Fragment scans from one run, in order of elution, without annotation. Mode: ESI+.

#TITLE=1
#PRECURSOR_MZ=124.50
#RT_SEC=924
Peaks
55.0551:4
58.0639:69
59.0473:24
59.0715:21
60.0429:5
61.0620:5
65.0377:23
66.0405:5
67.0526:6
69.0695:5
72.0800:19
73.0632:18
77.0375:8
78.0345:7
81.0489:7
88.0743:5
89.0623:6
91.0527:15
92.0508:6
93.0331:6
93.0552:12
100.0730:4
103.0523:5
107.0734:7
108.0787:8
109.0068:6
110.0553:5
114.0907:6
115.0572:4
117.0597:6
118.0849:100
119.0889:10
120.0798:6
121.0285:13
122.0299:5
122.0937:10
//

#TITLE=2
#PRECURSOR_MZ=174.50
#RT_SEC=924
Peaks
55.0529:16
57.0697:12
58.0647:12
73.0650:25
77.0374:15
81.0668:16
91.0526:13
93.0647:23
105.0701:15
107.0468:16
107.0835:17
112.8931:13
125.0878:14
130.0674:18
131.0863:18
133.0632:29
135.0430:49
136.0449:16
142.0763:14
149.0217:86
149.1154:26
152.1414:18
155.1008:14
156.0829:17
157.0897:20
158.0978:16
158.1526:100
159.1549:12
161.1021:14
162.0878:17
163.0381:15
166.0887:17
167.1393:13
170.0920:13
171.1362:22
172.1080:20
//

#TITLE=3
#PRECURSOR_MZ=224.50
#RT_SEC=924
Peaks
77.0387:14
91.0548:17
93.0709:19
95.0852:12
112.8980:10
117.0733:10
119.0501:10
121.0297:12
129.0695:27
131.0855:11
145.0668:10
145.1016:17
149.0243:100
150.0278:11
155.0716:12
157.1037:10
159.0663:18
165.0581:39
173.0793:14
177.0558:15
185.1310:9
189.1145:9
193.1585:12
195.1338:14
203.1480:14
204.1489:10
205.1581:59
207.1736:14
209.1030:11
211.1188:11
214.2543:89
215.2610:17
217.1087:15
217.1585:10
220.1890:18
222.1144:13
//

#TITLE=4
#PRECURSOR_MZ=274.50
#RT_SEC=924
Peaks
57.0701:4
81.0698:1
91.0539:2
95.0845:2
109.1018:2
112.8958:2
114.8940:1
119.0499:6
121.0293:6
133.1001:2
144.1752:2
145.1035:2
149.0245:100
150.0264:9
151.0297:2
157.1020:2
161.0963:1
171.1140:2
201.0494:4
202.0557:2
205.0876:6
206.0923:1
219.1787:2
227.1868:2
235.1120:2
250.1854:1
251.1919:1
255.1520:2
256.2231:2
256.3008:25
257.3046:6
261.2279:2
266.1688:1
267.1322:2
270.2794:3
271.1958:1
//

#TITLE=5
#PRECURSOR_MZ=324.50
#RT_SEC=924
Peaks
59.0488:15
98.9846:54
111.1157:16
112.8968:29
114.8928:13
149.0225:12
173.1472:22
174.9924:32
175.1071:13
197.9283:12
219.1394:13
240.2349:11
251.0024:21
253.0026:12
275.2027:18
277.2219:28
279.2311:54
280.2369:18
281.1666:13
281.2471:12
283.1803:12
285.2309:13
297.2385:22
299.2223:16
300.2247:13
307.2461:41
311.2086:15
312.3227:100
313.3352:33
314.3405:95
315.3435:31
317.1135:19
318.2885:20
320.2915:11
321.1280:14
//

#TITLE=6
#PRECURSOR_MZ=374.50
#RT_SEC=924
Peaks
85.0274:13
105.0689:29
112.8951:9
119.0474:26
121.0620:11
129.0539:8
147.0654:9
149.0211:33
197.1914:7
249.1115:7
267.1223:12
268.2615:100
269.2657:28
299.2182:7
302.1845:7
333.2333:7
345.2263:7
351.1906:37
352.2128:9
353.2103:27
354.2347:20
355.0679:23
355.2343:13
356.0684:9
356.2792:8
357.0732:6
357.2738:8
358.2915:70
359.2989:18
365.1673:14
367.1931:9
369.2546:12
370.2933:46
371.1028:12
371.3220:34
372.2402:8
//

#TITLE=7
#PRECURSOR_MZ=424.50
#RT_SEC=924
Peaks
105.0692:19
112.8939:19
119.0474:60
133.0989:15
135.1146:14
147.1153:18
149.1326:15
161.1299:16
175.1479:20
201.1620:15
203.1763:17
215.1795:25
243.2073:15
249.1125:28
257.2258:15
267.1239:85
268.1241:19
347.2223:15
376.2635:22
385.3076:39
387.1814:37
388.1833:22
409.1608:100
409.2806:63
410.1681:37
410.2965:15
411.1529:18
411.2896:38
412.2969:19
413.1794:16
414.2187:86
415.2281:40
415.3176:27
416.1870:17
418.2168:16
421.3214:25
//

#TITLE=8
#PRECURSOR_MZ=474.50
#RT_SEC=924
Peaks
147.0658:2
149.1305:2
161.1306:2
175.1475:3
184.0730:5
189.1630:2
201.1643:2
215.1743:3
229.1919:2
243.2146:2
257.2271:2
267.1574:2
319.1918:2
341.0166:6
342.0186:2
347.2255:2
369.1308:2
385.3101:6
429.0929:4
429.2992:100
430.3036:34
431.3044:7
432.3130:2
445.1211:7
446.1179:2
447.1201:2
447.3107:11
448.3122:4
453.2216:2
464.2843:6
465.3207:11
466.3226:4
467.3305:2
468.3068:6
469.3077:2
471.2883:2
//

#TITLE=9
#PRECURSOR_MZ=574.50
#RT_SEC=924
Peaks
297.1230:25
355.0675:18
397.0748:11
464.2819:100
465.2894:25
466.2777:12
482.2935:18
500.3065:14
506.2065:11
507.1898:9
517.3318:18
551.1951:30
553.2502:22
553.3303:12
554.2730:14
555.2424:13
557.2662:8
559.2661:8
560.2808:12
561.2150:9
561.3007:9
562.2208:11
562.3235:12
563.2191:10
563.3211:25
564.3102:10
565.3495:12
566.2310:28
566.3972:10
567.1562:60
567.3647:15
568.1583:49
568.3495:11
569.1918:86
570.2088:29
571.2128:9
//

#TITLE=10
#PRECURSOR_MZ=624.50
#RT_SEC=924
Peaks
221.0845:15
281.0534:11
299.1439:12
313.1611:14
355.0672:65
356.0730:23
357.0775:19
440.1421:11
520.2521:14
530.1871:11
541.2365:16
579.1972:13
601.1757:18
601.2943:18
603.3399:11
605.2195:11
605.3369:16
606.3283:16
609.2799:11
610.1840:100
611.1873:97
611.3470:12
612.1866:49
613.1876:17
614.1755:18
615.1615:20
615.2698:24
615.3938:22
616.1693:15
616.4515:16
617.1733:18
617.4610:14
619.1924:16
621.2114:85
622.2049:23
//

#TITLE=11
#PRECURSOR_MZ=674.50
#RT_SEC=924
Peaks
280.2611:29
341.0236:34
355.0787:43
429.0878:55
431.0833:27
480.1315:30
541.2346:38
556.2237:27
579.1761:38
614.4214:29
621.2103:68
623.1794:55
637.1628:28
639.1614:32
651.2257:32
651.3722:58
652.2989:37
652.3789:61
653.1408:40
653.2397:52
653.3918:37
656.3481:29
657.3426:33
658.4211:32
659.2617:100
659.3193:37
660.2850:56
660.4899:54
661.2555:32
661.4292:32
663.3795:45
667.2668:35
669.1954:42
671.1089:27
671.2797:27
672.3851:29
//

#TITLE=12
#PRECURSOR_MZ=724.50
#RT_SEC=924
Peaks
184.0728:40
313.1537:70
336.6938:39
425.1375:44
457.2056:78
596.1966:42
637.1543:40
673.1429:59
697.2254:39
701.2169:55
701.3498:39
701.5477:73
702.3647:36
702.4505:39
703.1199:36
703.4003:78
703.5697:41
704.3915:42
704.5268:39
705.3307:56
709.3139:100
709.4119:36
710.3154:85
711.0856:36
711.4138:54
711.5002:41
713.1113:39
715.3211:36
716.4623:49
718.2854:72
719.3019:41
719.4071:58
721.4108:38
722.1360:40
722.4329:36
//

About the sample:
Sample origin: Homo sapiens
Mass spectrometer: TripleTOF 5600+
Study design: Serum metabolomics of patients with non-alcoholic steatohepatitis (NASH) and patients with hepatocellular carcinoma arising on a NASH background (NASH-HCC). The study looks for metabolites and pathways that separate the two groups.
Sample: material: serum; clinical group: NASH with hepatocellular carcinoma; method: SWATH positive mode
Project: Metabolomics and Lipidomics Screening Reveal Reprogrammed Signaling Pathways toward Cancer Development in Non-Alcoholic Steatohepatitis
